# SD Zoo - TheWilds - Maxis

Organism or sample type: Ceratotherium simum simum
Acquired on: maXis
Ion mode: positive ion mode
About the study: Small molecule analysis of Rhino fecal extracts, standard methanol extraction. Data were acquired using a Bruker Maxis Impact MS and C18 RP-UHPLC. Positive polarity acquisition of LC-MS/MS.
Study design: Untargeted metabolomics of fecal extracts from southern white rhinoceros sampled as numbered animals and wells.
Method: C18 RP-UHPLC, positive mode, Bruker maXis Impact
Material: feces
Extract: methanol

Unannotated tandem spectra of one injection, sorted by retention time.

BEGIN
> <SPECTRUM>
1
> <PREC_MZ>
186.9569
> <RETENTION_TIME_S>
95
m/z | int
:-: | :-:
84.960 | 0.08
89.037 | 0.09
102.972 | 0.07
116.049 | 0.47
116.970 | 0.05
118.942 | 0.11
144.044 | 0.37
149.016 | 0.06
162.027 | 0.06
162.056 | 1.00
END

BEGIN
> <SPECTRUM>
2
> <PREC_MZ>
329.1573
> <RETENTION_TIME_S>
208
m/z | int
:-: | :-:
119.051 | 0.08
123.044 | 0.08
219.083 | 0.15
221.096 | 0.10
237.090 | 0.20
247.076 | 1.00
248.078 | 0.23
255.123 | 0.07
265.085 | 0.31
275.068 | 0.13
END

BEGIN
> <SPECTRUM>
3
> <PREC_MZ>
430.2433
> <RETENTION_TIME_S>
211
m/z | int
:-: | :-:
99.044 | 0.07
102.090 | 0.12
115.040 | 0.14
123.117 | 0.15
159.066 | 0.42
216.122 | 1.00
217.128 | 0.11
242.138 | 0.05
395.048 | 0.04
430.240 | 0.13
END

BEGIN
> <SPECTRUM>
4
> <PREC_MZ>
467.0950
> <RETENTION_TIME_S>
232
m/z | int
:-: | :-:
110.069 | 0.11
297.073 | 0.10
311.053 | 0.24
323.054 | 0.64
324.057 | 0.13
361.072 | 0.66
362.077 | 0.20
407.073 | 0.10
449.085 | 1.00
450.090 | 0.43
END

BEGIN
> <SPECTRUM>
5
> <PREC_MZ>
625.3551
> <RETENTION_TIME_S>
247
m/z | int
:-: | :-:
393.973 | 0.03
455.989 | 0.03
468.250 | 0.03
475.994 | 0.03
477.992 | 0.04
540.007 | 0.11
541.008 | 0.03
558.017 | 0.03
622.029 | 1.00
623.033 | 0.23
END

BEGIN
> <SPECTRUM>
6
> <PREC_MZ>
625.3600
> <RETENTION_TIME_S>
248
m/z | int
:-: | :-:
393.970 | 0.03
455.988 | 0.02
468.250 | 0.05
475.996 | 0.03
477.989 | 0.04
540.005 | 0.12
558.017 | 0.03
593.335 | 0.03
622.029 | 1.00
623.032 | 0.23
END

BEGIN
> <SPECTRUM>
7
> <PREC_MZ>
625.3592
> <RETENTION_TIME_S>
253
m/z | int
:-: | :-:
393.974 | 0.03
455.986 | 0.03
468.250 | 0.03
475.995 | 0.03
477.990 | 0.05
540.006 | 0.12
558.016 | 0.04
593.332 | 0.02
622.028 | 1.00
623.032 | 0.24
END

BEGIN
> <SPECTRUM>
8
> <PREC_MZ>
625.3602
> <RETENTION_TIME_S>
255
m/z | int
:-: | :-:
393.971 | 0.03
475.992 | 0.02
477.989 | 0.05
540.005 | 0.13
541.011 | 0.02
558.017 | 0.04
622.029 | 1.00
623.032 | 0.24
END

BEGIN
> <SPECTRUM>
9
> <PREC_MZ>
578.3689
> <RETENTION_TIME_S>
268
m/z | int
:-: | :-:
97.065 | 0.06
123.041 | 0.05
195.135 | 0.14
313.176 | 0.06
323.153 | 0.05
327.143 | 0.05
351.176 | 0.05
424.261 | 0.05
576.309 | 0.05
578.370 | 1.00
END

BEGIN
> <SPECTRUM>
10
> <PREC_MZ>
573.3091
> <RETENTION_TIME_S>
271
m/z | int
:-: | :-:
243.184 | 0.20
254.184 | 0.07
255.186 | 1.00
256.190 | 0.17
313.119 | 0.12
389.246 | 0.13
390.249 | 0.09
555.296 | 0.24
556.301 | 0.08
573.310 | 0.31
END

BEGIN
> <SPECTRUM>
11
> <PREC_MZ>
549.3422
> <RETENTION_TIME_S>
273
m/z | int
:-: | :-:
241.170 | 0.04
299.176 | 0.45
300.183 | 1.00
301.188 | 0.21
424.259 | 0.11
425.266 | 0.19
426.272 | 0.09
549.343 | 0.29
END

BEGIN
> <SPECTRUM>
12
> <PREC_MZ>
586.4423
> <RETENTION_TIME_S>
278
m/z | int
:-: | :-:
142.121 | 0.09
227.210 | 0.06
244.239 | 0.12
270.222 | 0.05
286.253 | 0.05
508.413 | 0.32
509.411 | 0.10
526.422 | 0.27
527.433 | 0.07
586.444 | 1.00
END

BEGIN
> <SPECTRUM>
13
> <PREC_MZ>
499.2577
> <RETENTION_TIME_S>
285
m/z | int
:-: | :-:
181.084 | 0.08
251.093 | 0.06
251.129 | 0.04
269.108 | 0.46
287.117 | 0.62
288.121 | 0.05
305.128 | 1.00
306.131 | 0.24
323.137 | 0.08
499.263 | 0.11
END

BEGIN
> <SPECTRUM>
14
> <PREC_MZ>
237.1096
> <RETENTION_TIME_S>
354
m/z | int
:-: | :-:
105.070 | 0.07
119.087 | 0.04
154.941 | 0.05
175.027 | 0.06
178.081 | 0.06
179.086 | 0.04
207.081 | 0.17
218.075 | 0.07
234.067 | 1.00
235.075 | 0.55
END

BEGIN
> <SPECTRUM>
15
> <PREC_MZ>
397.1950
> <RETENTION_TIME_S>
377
m/z | int
:-: | :-:
123.041 | 0.08
123.081 | 0.05
209.077 | 0.14
237.112 | 0.06
311.192 | 0.05
379.314 | 0.08
397.199 | 1.00
END

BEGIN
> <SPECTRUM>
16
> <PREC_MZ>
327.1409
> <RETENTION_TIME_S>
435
m/z | int
:-: | :-:
77.004 | 0.20
111.044 | 0.27
123.041 | 0.18
145.099 | 0.22
159.007 | 0.21
184.206 | 0.18
186.223 | 1.00
187.223 | 0.20
223.096 | 0.22
267.115 | 0.29
END

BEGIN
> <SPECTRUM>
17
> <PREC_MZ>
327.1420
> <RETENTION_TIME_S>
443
m/z | int
:-: | :-:
77.006 | 0.28
95.085 | 0.28
123.041 | 0.45
123.080 | 0.41
139.109 | 0.16
183.059 | 0.16
184.201 | 0.16
186.223 | 1.00
187.221 | 0.27
197.078 | 0.34
END

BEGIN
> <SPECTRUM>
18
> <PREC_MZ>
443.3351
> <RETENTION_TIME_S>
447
m/z | int
:-: | :-:
119.086 | 0.10
123.040 | 0.17
179.070 | 0.08
179.104 | 0.09
237.110 | 0.11
237.146 | 0.07
251.131 | 0.07
255.123 | 0.10
441.199 | 0.07
443.334 | 1.00
END

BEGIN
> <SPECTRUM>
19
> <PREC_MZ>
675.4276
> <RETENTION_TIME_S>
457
m/z | int
:-: | :-:
123.042 | 0.08
195.102 | 0.06
311.184 | 0.05
329.154 | 0.07
476.280 | 0.10
490.288 | 0.07
562.342 | 0.05
603.374 | 0.11
604.374 | 0.08
675.430 | 1.00
END

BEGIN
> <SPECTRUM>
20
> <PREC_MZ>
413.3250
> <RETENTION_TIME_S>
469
m/z | int
:-: | :-:
121.068 | 0.05
123.042 | 0.08
137.055 | 0.06
165.049 | 0.06
179.068 | 0.07
209.079 | 0.12
313.203 | 0.05
331.216 | 0.09
376.320 | 0.05
413.325 | 1.00
END

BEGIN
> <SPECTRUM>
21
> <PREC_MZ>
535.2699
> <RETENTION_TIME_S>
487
m/z | int
:-: | :-:
123.039 | 0.06
179.065 | 0.02
195.101 | 0.03
197.079 | 0.04
255.119 | 0.03
463.287 | 0.05
476.256 | 0.05
477.253 | 0.02
507.277 | 0.03
535.271 | 1.00
END

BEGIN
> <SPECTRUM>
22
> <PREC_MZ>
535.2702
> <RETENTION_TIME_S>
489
m/z | int
:-: | :-:
123.043 | 0.09
137.057 | 0.06
195.096 | 0.09
197.078 | 0.07
211.090 | 0.06
255.121 | 0.12
476.259 | 0.09
533.281 | 0.06
533.385 | 0.06
535.270 | 1.00
END

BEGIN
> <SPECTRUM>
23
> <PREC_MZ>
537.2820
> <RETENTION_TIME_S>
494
m/z | int
:-: | :-:
181.083 | 0.05
209.081 | 0.03
355.067 | 0.06
435.222 | 0.03
437.266 | 0.04
449.242 | 0.03
509.293 | 0.12
510.301 | 0.03
535.272 | 0.34
537.287 | 1.00
END

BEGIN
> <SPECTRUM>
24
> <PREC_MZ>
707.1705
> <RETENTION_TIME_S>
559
m/z | int
:-: | :-:
123.044 | 0.03
181.083 | 0.04
195.096 | 0.04
197.082 | 0.05
209.075 | 0.04
255.121 | 0.03
256.122 | 0.04
295.148 | 0.04
329.156 | 0.03
707.170 | 1.00
END

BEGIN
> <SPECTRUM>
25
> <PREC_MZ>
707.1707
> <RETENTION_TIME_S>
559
m/z | int
:-: | :-:
123.041 | 0.05
197.078 | 0.07
223.093 | 0.08
237.107 | 0.05
255.118 | 0.08
283.112 | 0.04
329.160 | 0.06
330.158 | 0.04
705.373 | 0.04
707.170 | 1.00
END

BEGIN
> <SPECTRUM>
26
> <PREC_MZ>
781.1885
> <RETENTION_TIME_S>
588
m/z | int
:-: | :-:
123.043 | 0.17
137.059 | 0.11
195.099 | 0.13
197.079 | 0.11
237.113 | 0.08
255.120 | 0.18
367.178 | 0.09
385.184 | 0.11
437.210 | 0.08
781.185 | 1.00
END

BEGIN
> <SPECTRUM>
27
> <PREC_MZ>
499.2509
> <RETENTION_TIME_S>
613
m/z | int
:-: | :-:
123.043 | 0.90
179.068 | 0.39
181.085 | 1.00
183.062 | 0.36
195.096 | 0.56
197.079 | 0.43
237.109 | 0.93
251.125 | 0.46
255.121 | 0.58
295.152 | 0.49
END

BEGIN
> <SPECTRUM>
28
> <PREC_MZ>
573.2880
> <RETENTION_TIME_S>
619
m/z | int
:-: | :-:
123.042 | 1.00
181.083 | 0.47
195.099 | 0.42
197.078 | 0.41
237.110 | 0.51
255.120 | 0.54
267.119 | 0.30
295.150 | 0.31
313.167 | 0.34
329.157 | 0.33
END

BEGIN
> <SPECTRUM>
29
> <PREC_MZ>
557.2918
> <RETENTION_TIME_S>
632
m/z | int
:-: | :-:
123.043 | 0.84
137.057 | 0.41
181.083 | 1.00
193.083 | 0.49
195.099 | 0.59
197.078 | 0.49
209.079 | 0.37
237.109 | 0.69
311.147 | 0.37
557.294 | 0.35
END

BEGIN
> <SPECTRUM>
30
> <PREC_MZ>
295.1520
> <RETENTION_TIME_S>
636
m/z | int
:-: | :-:
90.977 | 0.31
123.041 | 0.31
179.068 | 0.94
195.099 | 0.34
235.093 | 0.25
235.129 | 0.17
237.110 | 1.00
238.113 | 0.17
293.133 | 0.16
295.151 | 0.32
END

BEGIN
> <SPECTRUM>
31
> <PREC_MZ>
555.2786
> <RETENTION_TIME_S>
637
m/z | int
:-: | :-:
123.042 | 1.00
137.057 | 0.55
181.084 | 0.66
193.084 | 0.38
195.101 | 0.45
197.079 | 0.38
209.080 | 0.37
223.095 | 0.37
237.109 | 0.83
251.127 | 0.40
END

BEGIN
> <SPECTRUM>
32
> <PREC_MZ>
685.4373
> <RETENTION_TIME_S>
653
m/z | int
:-: | :-:
123.041 | 0.06
137.057 | 0.03
181.084 | 0.04
195.098 | 0.03
209.078 | 0.02
237.110 | 0.04
255.121 | 0.04
295.149 | 0.03
329.156 | 0.04
685.437 | 1.00
END

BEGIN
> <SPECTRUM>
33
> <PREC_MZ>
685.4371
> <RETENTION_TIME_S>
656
m/z | int
:-: | :-:
123.042 | 0.02
137.058 | 0.01
181.082 | 0.01
195.100 | 0.01
197.078 | 0.01
237.109 | 0.01
255.122 | 0.02
329.158 | 0.02
369.192 | 0.01
685.436 | 1.00
END

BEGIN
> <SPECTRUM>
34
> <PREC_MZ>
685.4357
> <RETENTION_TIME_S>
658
m/z | int
:-: | :-:
123.042 | 0.02
181.084 | 0.02
195.099 | 0.01
197.078 | 0.01
226.951 | 0.01
255.121 | 0.02
295.152 | 0.01
329.156 | 0.02
369.190 | 0.02
685.436 | 1.00
END

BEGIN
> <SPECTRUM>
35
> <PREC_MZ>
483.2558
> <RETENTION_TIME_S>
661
m/z | int
:-: | :-:
123.041 | 1.00
179.068 | 0.34
181.084 | 0.56
195.099 | 0.56
209.079 | 0.36
223.094 | 0.48
235.129 | 0.31
237.109 | 0.86
295.149 | 0.43
483.255 | 0.42
END

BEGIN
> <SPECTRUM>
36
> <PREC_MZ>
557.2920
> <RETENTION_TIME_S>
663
m/z | int
:-: | :-:
123.041 | 1.00
137.057 | 0.56
158.964 | 0.40
181.085 | 0.67
195.099 | 0.60
235.130 | 0.48
237.109 | 0.64
295.153 | 0.73
311.147 | 0.46
557.296 | 0.41
END

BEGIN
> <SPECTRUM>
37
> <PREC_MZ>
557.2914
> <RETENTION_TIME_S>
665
m/z | int
:-: | :-:
123.041 | 1.00
137.057 | 0.66
158.964 | 0.44
181.084 | 0.72
195.099 | 0.48
197.079 | 0.47
235.131 | 0.45
237.110 | 0.98
311.146 | 0.48
351.179 | 0.47
END

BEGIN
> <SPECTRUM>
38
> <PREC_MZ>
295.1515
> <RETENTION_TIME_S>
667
m/z | int
:-: | :-:
90.976 | 0.36
123.042 | 0.25
179.068 | 0.82
180.071 | 0.16
195.099 | 0.30
235.092 | 0.12
235.130 | 0.13
237.109 | 1.00
293.133 | 0.15
295.152 | 0.29
END

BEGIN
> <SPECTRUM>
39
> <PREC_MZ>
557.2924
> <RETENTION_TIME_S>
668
m/z | int
:-: | :-:
123.042 | 0.82
137.057 | 0.51
181.083 | 1.00
193.083 | 0.36
195.100 | 0.63
197.078 | 0.34
226.950 | 0.37
237.111 | 0.80
255.121 | 0.37
295.152 | 0.49
END

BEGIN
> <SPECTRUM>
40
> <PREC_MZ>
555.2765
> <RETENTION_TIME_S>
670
m/z | int
:-: | :-:
123.042 | 1.00
181.083 | 0.64
193.083 | 0.29
195.100 | 0.39
209.079 | 0.37
223.093 | 0.29
237.110 | 0.71
251.124 | 0.39
255.121 | 0.30
295.150 | 0.31
END

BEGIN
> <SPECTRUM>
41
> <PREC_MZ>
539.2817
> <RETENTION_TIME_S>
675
m/z | int
:-: | :-:
123.042 | 0.10
181.084 | 0.07
195.100 | 0.08
237.109 | 0.13
251.125 | 0.07
281.296 | 0.16
282.279 | 1.00
283.282 | 0.18
295.152 | 0.12
299.305 | 0.17
END

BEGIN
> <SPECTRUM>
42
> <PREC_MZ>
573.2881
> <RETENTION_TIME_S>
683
m/z | int
:-: | :-:
123.041 | 1.00
137.056 | 0.42
181.083 | 0.82
193.082 | 0.35
195.100 | 0.49
197.080 | 0.58
237.109 | 0.56
255.122 | 0.42
311.147 | 0.45
329.156 | 0.43
END

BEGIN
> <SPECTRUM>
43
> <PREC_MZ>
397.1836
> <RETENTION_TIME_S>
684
m/z | int
:-: | :-:
123.041 | 0.46
165.052 | 0.27
181.083 | 0.26
193.082 | 0.30
207.098 | 0.37
209.079 | 1.00
223.097 | 0.44
237.107 | 0.37
395.206 | 0.26
397.187 | 0.26
END

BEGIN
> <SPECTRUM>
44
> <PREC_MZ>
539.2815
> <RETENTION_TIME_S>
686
m/z | int
:-: | :-:
123.042 | 0.75
137.058 | 0.35
179.067 | 0.44
181.085 | 0.71
193.085 | 0.42
195.099 | 0.41
223.093 | 0.39
251.128 | 0.37
282.280 | 1.00
295.150 | 0.43
END

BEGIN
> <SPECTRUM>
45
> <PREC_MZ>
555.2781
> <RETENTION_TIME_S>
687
m/z | int
:-: | :-:
123.041 | 0.79
137.057 | 0.40
181.084 | 0.80
193.083 | 0.37
195.099 | 0.42
197.077 | 0.37
209.077 | 0.33
223.094 | 0.31
237.111 | 1.00
295.153 | 0.33
END

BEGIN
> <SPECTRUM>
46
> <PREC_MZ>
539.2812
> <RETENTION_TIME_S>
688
m/z | int
:-: | :-:
123.041 | 1.00
137.057 | 0.33
179.067 | 0.35
181.083 | 0.73
193.086 | 0.38
195.098 | 0.36
223.095 | 0.35
237.110 | 0.92
282.278 | 0.77
295.151 | 0.42
END

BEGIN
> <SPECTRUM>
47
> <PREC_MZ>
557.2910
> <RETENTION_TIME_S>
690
m/z | int
:-: | :-:
123.041 | 1.00
137.058 | 0.39
181.083 | 0.60
193.081 | 0.45
195.098 | 0.68
209.078 | 0.40
237.108 | 0.66
255.119 | 0.41
295.152 | 0.49
311.146 | 0.38
END

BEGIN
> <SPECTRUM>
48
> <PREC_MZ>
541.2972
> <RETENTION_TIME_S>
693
m/z | int
:-: | :-:
123.042 | 1.00
137.059 | 0.30
179.067 | 0.36
181.082 | 0.72
223.093 | 0.37
237.110 | 0.74
281.137 | 0.32
295.152 | 0.63
351.175 | 0.40
541.300 | 0.42
END

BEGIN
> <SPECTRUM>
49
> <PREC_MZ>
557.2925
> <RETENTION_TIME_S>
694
m/z | int
:-: | :-:
123.042 | 1.00
179.068 | 0.55
181.084 | 0.90
195.097 | 0.72
197.079 | 0.43
223.093 | 0.44
237.111 | 0.58
255.123 | 0.47
295.152 | 0.62
557.291 | 0.44
END

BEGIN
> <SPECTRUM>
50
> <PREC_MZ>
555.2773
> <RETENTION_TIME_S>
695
m/z | int
:-: | :-:
123.041 | 1.00
179.067 | 0.43
181.084 | 0.68
193.083 | 0.36
195.099 | 0.42
197.077 | 0.46
237.110 | 0.60
251.126 | 0.36
255.119 | 0.34
295.152 | 0.35
END

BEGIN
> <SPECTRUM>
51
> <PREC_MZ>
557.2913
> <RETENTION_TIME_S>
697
m/z | int
:-: | :-:
123.042 | 0.91
137.058 | 0.41
179.069 | 0.43
181.084 | 1.00
195.101 | 0.42
197.078 | 0.38
209.079 | 0.38
237.109 | 0.58
295.150 | 0.54
557.292 | 0.37
END

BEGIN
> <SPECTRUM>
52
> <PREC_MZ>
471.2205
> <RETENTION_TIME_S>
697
m/z | int
:-: | :-:
123.041 | 1.00
137.057 | 0.28
181.085 | 0.59
193.084 | 0.31
195.099 | 0.36
197.078 | 0.36
209.080 | 0.41
211.092 | 0.28
223.094 | 0.26
281.138 | 0.29
END

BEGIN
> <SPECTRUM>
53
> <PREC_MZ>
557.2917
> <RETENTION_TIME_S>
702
m/z | int
:-: | :-:
123.041 | 1.00
137.058 | 0.39
181.083 | 0.84
195.099 | 0.52
197.078 | 0.40
237.110 | 0.66
295.152 | 0.60
311.148 | 0.38
555.278 | 0.45
557.292 | 0.38
END

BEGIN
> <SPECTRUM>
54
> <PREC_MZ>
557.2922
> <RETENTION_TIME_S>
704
m/z | int
:-: | :-:
123.042 | 1.00
137.059 | 0.43
181.084 | 0.94
195.098 | 0.51
197.080 | 0.81
237.110 | 0.97
251.126 | 0.42
255.121 | 0.57
295.151 | 0.75
311.145 | 0.56
END

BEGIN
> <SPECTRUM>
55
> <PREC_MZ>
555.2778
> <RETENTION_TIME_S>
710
m/z | int
:-: | :-:
123.042 | 1.00
137.059 | 0.40
179.067 | 0.37
181.083 | 0.65
195.098 | 0.46
223.094 | 0.43
237.110 | 0.79
251.126 | 0.37
255.120 | 0.37
295.151 | 0.71
END

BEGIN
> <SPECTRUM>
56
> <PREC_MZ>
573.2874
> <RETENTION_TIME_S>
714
m/z | int
:-: | :-:
123.042 | 1.00
137.057 | 0.33
179.069 | 0.34
181.083 | 0.80
195.098 | 0.40
197.080 | 0.64
237.108 | 0.55
255.120 | 0.63
295.149 | 0.33
329.155 | 0.45
END

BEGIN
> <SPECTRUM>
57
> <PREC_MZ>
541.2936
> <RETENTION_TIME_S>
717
m/z | int
:-: | :-:
123.042 | 0.51
181.084 | 0.67
195.099 | 0.42
197.079 | 0.29
223.094 | 0.37
237.111 | 1.00
293.172 | 0.37
295.150 | 0.63
539.288 | 0.32
541.300 | 0.32
END

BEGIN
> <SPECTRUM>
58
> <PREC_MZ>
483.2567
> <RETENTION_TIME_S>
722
m/z | int
:-: | :-:
123.041 | 1.00
137.058 | 0.49
179.068 | 0.51
181.084 | 0.92
195.100 | 0.54
209.078 | 0.49
237.109 | 0.93
295.151 | 0.60
481.264 | 0.43
483.254 | 0.49
END
